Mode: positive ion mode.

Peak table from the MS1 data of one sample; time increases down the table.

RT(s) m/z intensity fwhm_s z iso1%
901 510.496 2.8e1 11 - -
901 550.539 2.7e1 12 - -
901 622.622 2.6e1 3 - -
901 540.541 2.3e1 6 - -
901 554.558 2.1e1 6 - -
901 286.906 2.0e1 4 - -
901 539.542 1.4e1 3 - -
901 182.195 1.2e1 5 - -
901 661.647 1.0e1 7 - -
901 642.484 2.1e1 9 - -
901 543.193 2.1e1 5 - -
901 581.590 1.7e1 5 - -
901 577.549 1.6e1 5 - -
901 528.554 1.3e1 5 - -
901 102.507 1.2e1 5 - -
901 111.483 1.1e1 4 - -
901 659.647 1.1e1 6 - -
902 114.018 3.4e1 7 - -
902 507.478 1.4e1 3 - -
902 102.129 1.4e1 5 - -
902 497.493 1.1e1 4 - -
903 508.491 3.0e1 11 - -
903 158.958 2.2e1 4 - -
903 339.164 1.9e1 4 - -
903 644.617 1.5e1 6 - -
903 124.965 1.3e1 5 - -
903 678.687 1.2e1 3 - -
903 647.443 2.0e1 10 - -
903 591.560 1.7e1 11 - -
903 641.138 1.5e1 6 - -
904 453.783 4.5e1 9 - -
904 534.500 3.3e1 11 - -
904 648.632 2.9e1 2 - -
904 282.280 1.7e1 8 - -
904 611.643 1.4e1 4 - -
904 544.480 1.3e1 4 - -
904 572.529 9.2e0 3 - -
904 245.881 3.8e1 11 - -
904 496.480 2.7e1 6 - -
904 140.959 2.1e1 6 - -
904 647.637 1.4e1 4 - -
904 656.603 1.4e1 6 - -
904 109.518 1.1e1 6 - -
905 598.455 3.4e1 2 - -
905 592.580 3.4e1 8 - -
905 508.283 3.2e1 10 - -
905 494.819 2.8e1 4 - -
905 510.508 2.7e1 7 - -
905 480.457 2.7e1 7 - -
905 117.961 2.6e1 12 - -
905 664.653 2.0e1 6 - -
905 112.969 1.6e1 7 - -
905 244.890 1.6e1 7 - -
905 142.989 5.1e1 10 - -
905 284.912 4.8e1 24 - -
905 144.982 4.3e1 4 - -
905 579.569 1.5e1 5 - -
906 632.617 3.3e1 4 - -
906 538.530 3.2e1 3 - -
906 520.486 3.0e1 15 - -
906 156.994 2.4e1 7 - -
906 735.492 1.9e1 3 - -
906 594.594 3.4e1 8 - -
906 467.268 1.7e1 4 - -
906 468.467 1.5e1 3 - -
906 486.500 1.4e1 5 - -
906 112.090 1.1e1 5 - -
906 485.484 1.0e1 4 - -
907 101.508 4.4e1 38 - -
907 564.548 3.7e1 14 1 38
907 604.577 2.8e1 13 - -
907 568.570 2.4e1 5 - -
907 117.959 2.1e1 7 - -
907 662.660 2.0e1 5 - -
907 581.582 2.0e1 3 - -
907 638.649 1.9e1 5 - -
907 652.666 1.6e1 3 - -
907 207.016 1.4e1 4 - -
907 566.569 2.9e1 5 - -
907 568.580 2.5e1 6 - -
907 492.458 1.5e1 3 - -
907 621.623 1.4e1 5 - -
907 633.621 1.2e1 5 - -
907 451.781 1.1e1 4 - -
908 522.498 3.4e1 13 - -
908 534.507 2.9e1 5 - -
908 532.478 1.8e1 4 - -
908 363.818 1.2e1 6 - -
908 304.976 9.7e0 5 - -
908 508.271 4.7e1 15 - -
908 524.510 3.9e1 3 - -
908 114.016 2.9e1 38 - -
908 146.985 2.3e1 6 - -
908 614.572 1.6e1 4 - -
908 523.513 1.5e1 5 - -
908 538.198 1.3e1 5 - -
908 511.500 1.2e1 6 - -
909 515.352 4.4e1 4 1 39
909 559.382 4.2e1 11 - -
909 245.884 3.7e1 9 - -
909 554.433 2.6e1 7 - -
909 658.637 1.9e1 3 - -
909 301.150 1.6e1 8 - -
909 188.980 1.5e1 9 - -
909 670.620 1.5e1 7 - -
909 103.958 1.4e1 9 - -
909 548.525 3.4e1 6 - -
909 608.610 2.8e1 5 - -
909 529.251 2.5e1 10 - -
909 521.487 1.5e1 6 - -
909 291.882 1.3e1 4 - -
909 686.500 1.2e1 4 - -
910 576.547 3.1e1 7 - -
910 512.518 2.8e1 6 - -
910 496.489 2.7e1 9 - -
910 650.654 2.6e1 9 1 54
910 146.980 2.5e1 8 - -
910 588.560 2.0e1 3 - -
910 580.217 1.3e1 6 - -
910 110.521 1.3e1 5 - -
910 706.731 1.0e1 4 - -
910 550.535 3.5e1 7 - -
910 447.251 2.2e1 11 - -
910 558.500 1.7e1 4 - -
910 518.467 1.5e1 3 - -
910 623.647 1.5e1 5 - -
910 109.522 1.2e1 9 - -
910 663.664 1.1e1 5 - -
911 494.470 2.7e1 9 - -
911 549.525 2.4e1 11 - -
911 561.528 2.0e1 4 - -
911 598.635 1.4e1 4 - -
911 183.960 1.3e1 3 - -
911 530.489 1.2e1 4 - -
911 928.233 1.1e1 5 - -
911 582.593 3.2e1 4 - -
911 604.586 2.9e1 3 - -
911 606.600 2.6e1 4 1 52
911 574.534 2.6e1 5 - -
911 542.552 2.5e1 5 - -
911 494.820 2.4e1 4 - -
911 511.513 1.8e1 7 - -
911 113.517 1.7e1 18 - -
911 485.296 1.6e1 2 - -
911 637.648 1.6e1 6 - -
911 185.985 1.5e1 4 - -
911 611.621 1.5e1 2 - -
911 528.554 1.3e1 4 - -
911 640.578 1.1e1 2 - -
912 536.522 4.7e1 15 - -
912 510.500 2.8e1 4 - -
912 527.529 1.5e1 4 - -
912 470.470 1.4e1 8 - -
912 102.506 1.3e1 9 - -
912 700.663 1.0e1 4 - -
912 101.009 3.9e1 37 - -
912 632.609 2.8e1 10 - -
912 526.535 2.5e1 9 - -
912 482.468 2.4e1 12 - -
912 546.501 2.4e1 7 - -
912 579.569 2.4e1 14 - -
912 472.345 2.0e1 4 - -
912 510.399 2.0e1 10 - -
912 656.620 1.9e1 4 - -
912 659.645 1.7e1 4 - -
912 674.663 1.7e1 7 - -
912 649.647 1.7e1 9 - -
912 554.429 1.4e1 4 - -
913 524.520 4.3e1 6 - -
913 167.990 2.3e1 3 - -
913 286.906 2.3e1 10 - -
913 602.562 2.2e1 3 - -
913 518.474 1.8e1 5 - -
913 622.630 3.1e1 8 - -
913 313.902 2.2e1 6 - -
913 535.508 1.7e1 6 - -
913 639.163 1.4e1 11 - -
913 161.972 1.0e1 7 - -
913 111.781 9.1e0 5 - -
914 113.966 4.7e1 22 - -
914 241.887 3.2e1 11 - -
914 100.960 3.0e1 31 - -
914 616.576 2.7e1 4 - -
914 660.646 2.3e1 4 - -
914 413.275 2.2e1 6 - -
914 553.549 2.0e1 7 - -
914 589.566 1.2e1 6 - -
914 102.510 1.2e1 6 - -
914 618.592 3.3e1 7 - -
914 648.633 2.6e1 8 - -
914 572.521 2.4e1 5 - -
914 314.276 2.0e1 5 - -
914 658.626 1.7e1 4 - -
915 543.206 2.1e1 3 - -
915 516.350 1.6e1 6 - -
915 521.501 1.6e1 5 - -
915 478.439 1.4e1 7 - -
915 636.640 3.6e1 9 - -
915 646.630 2.9e1 7 - -
915 676.666 2.5e1 4 - -
915 158.964 2.4e1 15 - -
915 301.137 2.2e1 7 - -
915 581.579 1.5e1 3 - -
915 684.621 1.5e1 6 - -
915 600.562 1.5e1 4 - -
915 599.523 1.0e1 6 - -
916 508.279 3.8e1 8 - -
916 560.510 3.4e1 3 - -
916 590.561 3.3e1 5 - -
916 534.502 2.9e1 8 - -
916 163.992 2.3e1 5 - -
916 529.256 2.2e1 7 - -
916 498.509 2.0e1 17 - -
916 525.532 1.4e1 5 - -
916 640.595 1.3e1 4 - -
916 109.518 1.2e1 5 - -
916 673.655 1.0e1 4 - -
916 548.523 3.4e1 3 - -
916 622.624 3.2e1 3 - -
916 140.964 3.1e1 6 - -
916 146.981 3.0e1 3 - -
916 591.579 2.0e1 7 - -
916 185.989 1.3e1 6 - -
916 154.994 1.1e1 6 - -
917 142.992 4.4e1 23 - -
917 604.574 3.6e1 5 - -
917 539.540 1.9e1 5 - -
917 595.602 1.8e1 4 - -
917 591.268 1.6e1 4 - -
917 623.625 2.2e1 4 - -
917 614.584 2.0e1 4 - -
917 927.237 1.6e1 5 - -
917 519.479 1.5e1 5 - -
918 508.267 4.1e1 7 - -
918 422.354 2.4e1 4 - -
918 662.660 2.4e1 9 - -
918 523.513 2.3e1 3 - -
918 482.473 1.9e1 7 - -
918 507.476 1.3e1 3 - -
918 525.526 1.3e1 7 - -
918 125.974 1.2e1 4 - -
918 149.029 1.1e1 3 - -
918 548.513 3.8e1 3 - -
918 664.673 1.9e1 4 - -
918 688.688 1.6e1 4 - -
918 111.776 1.1e1 3 - -
919 602.576 2.7e1 6 - -
919 256.909 2.4e1 14 - -
919 556.574 2.0e1 7 - -
919 472.332 2.0e1 3 - -
919 593.575 1.9e1 7 - -
919 672.640 1.8e1 5 - -
919 147.945 1.3e1 5 - -
919 530.479 1.2e1 5 - -
919 592.587 3.7e1 9 - -
919 568.577 3.3e1 9 - -
919 630.593 3.0e1 18 - -
919 506.471 2.5e1 4 - -
919 146.985 2.2e1 4 - -
919 413.271 2.1e1 3 - -
919 484.493 1.7e1 6 - -
919 467.277 1.4e1 4 - -
919 110.517 1.2e1 6 - -
920 505.255 3.1e1 5 - -
920 589.544 1.9e1 4 - -
920 124.966 1.8e1 14 - -
920 597.606 1.7e1 5 - -
920 527.529 1.6e1 13 - -
920 531.261 1.3e1 3 - -
920 561.136 4.1e1 3 - -
920 574.531 3.7e1 7 - -
920 608.611 3.6e1 9 - -
920 245.885 3.3e1 5 - -
920 468.463 1.5e1 4 - -
920 511.500 1.5e1 5 - -
921 578.569 4.3e1 16 - -
921 620.623 2.9e1 7 - -
921 496.481 2.8e1 5 - -
921 541.198 2.7e1 5 - -
921 661.643 2.0e1 4 - -
921 619.596 1.7e1 4 - -
921 567.566 1.6e1 3 - -
921 528.548 1.4e1 3 - -
921 525.519 1.2e1 4 - -
921 606.589 4.6e1 4 - -
921 588.551 3.2e1 9 - -
921 494.808 2.7e1 9 - -
921 117.965 2.1e1 4 - -
921 554.442 1.8e1 4 - -
921 569.587 1.4e1 11 - -
921 645.627 1.4e1 4 - -
921 102.126 1.4e1 4 - -
921 640.573 1.3e1 6 - -
922 113.964 4.4e1 5 - -
922 614.564 2.2e1 10 - -
922 542.559 1.8e1 3 - -
922 651.658 1.7e1 4 - -
922 539.201 1.6e1 7 - -
922 506.266 1.0e1 2 - -
922 590.563 4.3e1 11 - -
922 138.979 3.4e1 7 - -
922 520.478 2.8e1 5 1 51
922 529.250 2.7e1 6 - -
922 563.534 2.3e1 6 - -
922 561.514 1.7e1 6 - -
922 137.966 1.6e1 8 - -
922 110.521 1.4e1 8 - -
922 504.458 1.4e1 4 - -
922 666.574 1.1e1 4 - -
922 102.506 1.0e1 14 - -
923 534.504 4.1e1 7 - -
923 560.524 3.6e1 5 - -
923 508.489 3.3e1 6 - -
923 605.593 2.4e1 11 - -
923 558.501 2.0e1 4 - -
923 612.663 1.5e1 5 - -
923 142.991 4.5e1 15 - -
923 624.644 2.5e1 17 - -
923 422.353 2.2e1 4 - -
923 100.957 2.0e1 5 - -
923 666.679 1.8e1 4 - -
923 533.483 1.7e1 6 - -
923 470.473 1.7e1 6 - -
923 509.291 1.2e1 3 - -
924 286.901 2.0e1 8 - -
924 518.473 1.7e1 7 - -
924 546.501 3.4e1 7 - -
924 560.512 3.2e1 6 - -
924 660.649 2.9e1 7 - -
924 436.366 1.2e1 7 - -
924 182.191 1.1e1 9 - -
925 241.883 2.8e1 6 - -
925 515.362 2.8e1 15 - -
925 512.510 2.7e1 6 - -
925 140.960 2.6e1 3 - -
925 581.591 2.3e1 15 - -
925 642.594 2.2e1 4 - -
925 529.256 2.1e1 6 - -
925 103.958 2.1e1 17 - -
925 621.625 2.1e1 6 - -
925 619.598 1.9e1 5 - -
925 541.550 1.8e1 5 - -
925 301.149 1.4e1 4 - -
925 413.271 2.3e1 3 - -
925 492.447 1.7e1 8 - -
925 163.995 1.6e1 4 - -
925 575.528 1.6e1 11 - -
925 167.987 1.4e1 3 - -
925 497.487 1.3e1 5 - -
925 240.887 1.2e1 4 - -
926 552.555 5.2e1 5 - -
926 594.599 4.2e1 16 - -
926 634.627 3.9e1 12 - -
926 638.661 2.8e1 4 - -
926 702.683 1.9e1 8 - -
926 663.666 1.8e1 3 - -
926 649.641 1.8e1 7 - -
926 102.129 1.2e1 3 - -
926 540.548 3.8e1 8 - -
926 245.882 3.4e1 9 - -
926 158.970 3.0e1 3 - -
926 492.460 2.1e1 7 - -
926 523.505 2.0e1 9 - -
926 556.585 1.9e1 5 - -
926 450.387 1.5e1 4 - -
926 700.685 1.5e1 6 - -
926 661.667 1.4e1 3 - -
926 136.025 1.3e1 8 - -
927 536.519 4.8e1 12 - -
927 608.603 4.2e1 5 - -
927 496.491 2.9e1 6 - -
927 558.514 2.0e1 3 - -
927 678.705 1.8e1 4 - -
927 113.966 4.9e1 14 - -
927 604.580 4.5e1 16 - -
927 610.624 3.8e1 11 - -
927 646.635 3.4e1 10 - -
927 600.554 2.7e1 7 - -
927 563.546 2.6e1 7 - -
927 686.661 1.6e1 3 - -
927 656.599 1.5e1 5 - -
928 670.626 1.8e1 10 - -
928 509.491 1.7e1 8 - -
928 684.625 1.6e1 3 - -
928 603.421 1.5e1 4 - -
928 698.674 1.1e1 3 - -
928 187.990 9.5e0 3 - -
929 662.662 3.1e1 6 - -
929 508.480 3.0e1 4 - -
929 579.568 3.0e1 11 - -
929 549.527 2.2e1 5 - -
929 593.580 2.2e1 8 - -
929 533.478 1.4e1 5 - -
929 304.891 1.1e1 4 - -
929 524.519 4.6e1 18 - -
929 636.642 4.0e1 4 - -
929 520.485 2.9e1 9 - -
929 593.597 2.8e1 6 - -
929 674.659 2.8e1 17 - -
929 532.491 2.4e1 13 - -
